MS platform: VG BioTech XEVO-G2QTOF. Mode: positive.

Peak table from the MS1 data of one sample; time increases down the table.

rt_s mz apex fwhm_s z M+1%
625 151.036 1.9e2 4 - -
625 186.986 1.6e2 3 - -
625 176.095 1.5e2 2 - -
625 183.961 1.1e2 4 - -
627 148.060 2.2e2 7 - -
627 301.216 2.2e2 3 - -
627 648.214 2.1e2 3 - -
627 267.268 1.8e2 3 - -
627 195.994 1.4e2 3 - -
627 116.071 1.2e2 6 - -
627 173.129 3.0e2 4 - -
627 283.254 2.3e2 6 - -
627 255.233 1.1e2 4 - -
627 351.294 4.0e2 2 - -
628 113.016 3.3e2 6 - -
628 141.984 2.4e2 1 - -
628 163.039 4.7e2 12 - -
628 130.050 4.4e2 7 - -
628 147.077 2.7e2 4 - -
628 85.076 1.2e2 4 - -
628 156.992 1.8e2 4 - -
628 279.228 1.6e2 4 - -
629 284.909 2.1e2 4 - -
629 449.100 1.7e2 5 - -
629 110.019 2.2e2 3 - -
629 190.962 1.1e2 4 - -
629 297.246 1.3e2 1 - -
630 648.202 3.0e2 1 - -
630 131.533 3.3e2 1 - -
630 255.230 1.6e2 1 - -
630 182.958 1.5e2 3 - -
630 141.986 1.5e2 1 - -
630 463.274 1.2e2 4 - -
630 195.995 1.7e2 3 - -
630 147.081 1.7e2 2 - -
630 178.991 1.4e2 2 - -
630 186.982 2.6e2 6 - -
630 297.240 1.3e2 1 - -
630 130.048 3.5e2 3 - -
630 351.286 3.0e2 7 - -
